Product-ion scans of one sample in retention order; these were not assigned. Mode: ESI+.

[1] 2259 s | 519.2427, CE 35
strong (>30%): 271.0768 307.1293 366.9963 386.8742 473.4132 501.2281
medium (5-30%): 207.0733 209.1998 217.0275 246.8213 288.8864 319.1722 334.7253 339.3353 342.7288 346.0219 347.2626 357.2878 373.3334 375.3154 411.1913 432.3839 445.1508 452.8516 453.5059 457.3118 459.1959 460.4016 471.3398 475.1481 483.2184 488.8607 500.2671 509.8167 510.4713 513.7525

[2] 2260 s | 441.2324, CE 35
strong (>30%): 146.8171 278.9854 308.3300 309.0381 422.1702 423.2625
medium (5-30%): 129.1084 151.1088 221.1626 224.9138 240.1766 261.9932 270.8918 276.9174 284.8939 294.8936 299.2721 317.0386 328.2099 333.2340 351.1388 359.9211 375.2073 376.0411 381.0927 387.1353 394.2041 395.3779 396.3321 397.1333 399.8358 403.6533 405.3747 411.3150 414.1389 432.1747

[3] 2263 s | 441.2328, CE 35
strong (>30%): 146.8498 279.0398 308.7136 375.2538 422.3429 423.2235
medium (5-30%): 129.0223 259.0371 261.2958 276.0574 278.0552 295.1863 302.3692 317.1930 318.2464 360.3460 363.1598 379.1253 390.1628 393.1501 394.2838 395.3409 396.2204 401.0449 405.1056 408.2974 411.0869 417.9268 425.0847 432.0547
weak (<5%): 303.3477 367.9697 380.3634 387.3465 397.2465 432.7594

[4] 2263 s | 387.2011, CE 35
strong (>30%): 207.1160 224.9983 369.0022
medium (5-30%): 149.0715 161.1373 167.0290 189.0950 224.1946 343.2455 367.9851
weak (<5%): 120.9819 135.1302 163.0085 165.0933 193.0340 210.8885 267.2552 323.0841 325.3017 326.8125 341.1837 351.2826 355.2785 358.3661 370.9415 377.8281

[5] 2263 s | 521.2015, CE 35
strong (>30%): 345.2529 502.6729 503.4154
medium (5-30%): 161.0447 179.1237 187.0100 263.2379 269.2838 273.0055 307.1596 311.1631 323.2497 341.2658 358.2754 359.1149 388.2810 392.8526 417.2958 434.3536 448.6902 458.4907 472.3335 475.4511 477.3752 489.2835 498.2459 511.8616
weak (<5%): 193.0807 235.1472 309.3184 389.2892 398.1887 399.2346 401.1963 409.1826 504.2411

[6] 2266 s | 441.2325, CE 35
strong (>30%): 146.8886 279.0803 309.0438 422.1997 423.2111
medium (5-30%): 129.0719 193.0951 240.2700 243.2661 259.1049 261.1491 276.1446 278.1522 295.0785 308.1753 315.2225 317.2006 318.1517 319.2384 321.2696 352.4321 375.2693 381.3302 394.3313 397.2071 399.8618 404.1665 405.1750 419.0267 431.8221
weak (<5%): 295.9864 310.1555 334.0933 359.1075 377.4338 390.3543

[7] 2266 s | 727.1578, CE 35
strong (>30%): 271.1444 317.0865 433.1690 479.1293 595.1196
medium (5-30%): 359.2036 547.2156 565.1657
weak (<5%): 302.0695 461.2396

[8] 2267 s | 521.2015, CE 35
strong (>30%): 161.0286 273.1327 341.1205 345.2162 477.1573 503.1050
medium (5-30%): 163.0679 205.1228 217.1346 271.0119 272.0413 279.1141 307.1393 311.2245 313.1143 315.2646 323.1270 324.9432 329.2704 339.2529 342.9253 356.4396 359.3702 373.1828 375.3002 381.0793 388.8436 408.2726 417.1400 433.2954 434.2646 443.7693 449.2191 456.2765 458.8926 485.2698

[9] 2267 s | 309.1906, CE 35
strong (>30%): 146.9590 291.0633
medium (5-30%): 111.0130 126.9278 129.0904 145.1115 163.0029 165.1418 183.1573 203.0105 217.2377 231.0117 242.9033 245.0572 249.0472 255.2366 261.1270 263.1287 265.1574 267.1204 273.0522 276.9421 279.1649 281.1282 281.9257 292.0641 300.1034 300.8253
weak (<5%): 109.0888 201.2105 213.0124 238.2315 251.1973 268.1339 287.7808 294.2452

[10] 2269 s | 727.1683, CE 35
strong (>30%): 317.0953 479.1266
medium (5-30%): 271.0578 359.1526 433.2208 547.1944 565.0952 595.1760
weak (<5%): 302.1882

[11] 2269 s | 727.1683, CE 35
strong (>30%): 317.1241 479.1033
medium (5-30%): 271.0701 318.1008 359.2030 433.1443 480.2256 547.2377 565.0852 595.1393
weak (<5%): 566.2126

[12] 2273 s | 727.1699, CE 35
strong (>30%): 317.1207 479.1179
medium (5-30%): 359.1532 547.2428 565.0637
weak (<5%): 302.1744

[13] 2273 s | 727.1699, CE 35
strong (>30%): 317.1086 479.1351
medium (5-30%): 318.1874 359.2526 480.1625 547.1876 565.0715
weak (<5%): 302.1665

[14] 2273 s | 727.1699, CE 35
strong (>30%): 317.1555 318.1132 319.2136 479.1450 480.1581 481.1741
medium (5-30%): 359.0850 360.1699 361.2184 548.1843 549.2319 565.2209 566.1448 567.1573
weak (<5%): 301.9915 303.1008 462.1931 547.1923 710.1718 711.1131

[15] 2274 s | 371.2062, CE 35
strong (>30%): 209.0834
medium (5-30%): 153.1137 353.2215
weak (<5%): 173.1813 191.2193 335.2690 342.1819 343.2701 352.3740 355.9306

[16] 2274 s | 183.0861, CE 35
strong (>30%): 146.9807 164.9427
medium (5-30%): 129.0190
weak (<5%): 68.9901 98.9934 111.0292 141.9157

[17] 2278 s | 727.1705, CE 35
strong (>30%): 317.1093 479.1102
medium (5-30%): 318.2056 359.1658 480.1369 547.1397 565.1087 566.1005
weak (<5%): 302.0757 360.2426 461.2698 548.2602

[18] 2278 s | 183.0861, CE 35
strong (>30%): 146.9722 164.9844
medium (5-30%): 128.9676
weak (<5%): 68.9874 98.9904 111.0664 142.0192

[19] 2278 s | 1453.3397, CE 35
strong (>30%): 482.5131 1400.4880 1423.7333 1434.3282

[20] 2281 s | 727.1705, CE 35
strong (>30%): 317.0803 318.1129 319.1463 479.1367 480.1237 481.1274
medium (5-30%): 359.1174 360.2335 548.0933 549.0860 565.1072 566.1249 567.1319
weak (<5%): 302.1252 303.0564 361.2354 462.2250 711.2352

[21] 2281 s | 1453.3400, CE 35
strong (>30%): 655.6199 793.2529
medium (5-30%): 922.1495

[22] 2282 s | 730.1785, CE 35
strong (>30%): 317.0985 318.1061 319.1434 320.2062 480.1508 481.1261 482.1812
medium (5-30%): 359.1255 361.1466 479.1520 548.2087 550.1697 565.2214 566.1320 567.1418 568.1647 712.3052
weak (<5%): 285.0261 303.0838 360.1218 362.2202 383.3148 461.1006 462.2185 463.1505 464.2556 504.0764 521.7793 531.2838 547.1853 549.1589 693.1928

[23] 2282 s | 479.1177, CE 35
strong (>30%): 317.1047

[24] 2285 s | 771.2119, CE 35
strong (>30%): 271.0399

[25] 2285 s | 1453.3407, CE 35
strong (>30%): 797.8391 1338.1356
medium (5-30%): 514.5782

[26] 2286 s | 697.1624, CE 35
strong (>30%): 287.1092 449.0891 535.1763
medium (5-30%): 387.0577 482.3586 521.3995 555.4150 582.2602 636.9091 652.8985 665.4374 667.0510 678.2779 679.3405 682.0182 688.0911
weak (<5%): 252.2443 328.8811 339.0032 383.3474 405.1593 413.2886 428.7838 452.4121 480.2111 492.8884 502.3268 517.2722 519.9714 545.4285 553.4233 557.0830 645.0821 651.3944 653.5409 660.3168

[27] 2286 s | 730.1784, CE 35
strong (>30%): 317.0525 318.1186 319.1553 320.2071 480.2582 481.2435 482.2539
medium (5-30%): 359.2683 360.1111 361.1887 479.1041 549.1910 550.1474 565.1478 566.2524 567.1367 568.1999
weak (<5%): 303.1942 362.2892 461.1341 462.9342 464.1570 532.0457 547.2953 548.1979 712.2599

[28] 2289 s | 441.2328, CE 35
strong (>30%): 146.8256 308.9271 422.2893 423.2939
medium (5-30%): 128.8770 137.0615 191.1764 192.0991 193.1831 279.2044 289.2663 295.0530 296.2216 308.1570 317.0482 332.2926 338.0926 359.2443 366.2507 377.2102 378.9241 383.9709 396.3282 397.1804 404.1968 431.8203
weak (<5%): 231.0973 313.1695 341.8342 365.3572 367.8653 371.2361 381.1475 387.9176 394.7547 405.4127

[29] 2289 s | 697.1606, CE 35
strong (>30%): 287.1407 449.1288 535.3106 665.3233
medium (5-30%): 266.0463 329.2917 454.2748 491.2806 517.0751 520.9193 521.6076 534.3205 548.1193 550.4677 562.7579 577.4675 642.3002 647.0941 653.1876 657.8787 670.9109 676.7621 678.3898 679.3615 688.4133
weak (<5%): 234.1424 385.3975 388.2703 389.0649 395.2457 428.3136 519.5227 532.2983 540.2438 613.4985 617.4697

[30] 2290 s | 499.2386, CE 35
strong (>30%): 286.1587 364.8876 372.9878 453.3032 455.4439 480.5593 481.3551 482.4691 490.2422
medium (5-30%): 163.0918 171.1000 192.1054 193.2042 276.1731 310.8926 314.2934 337.3965 338.8705 350.2868 355.1541 368.0884 369.3965 380.3232 393.1540 396.1897 417.9921 419.4987 439.4436 443.3731 448.2367 462.3168 463.2548 464.1679 469.6626 484.1472 491.5042

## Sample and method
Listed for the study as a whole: Petroselinum crispum, blank sample
Instrument: LTQ-FT (Thermo Fisher Scientific)
This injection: cultivar: Paramount; tissue: shoot; treatment: cultivation shelf grown, 34S labeled
Title: LC-MS analysis of parsley
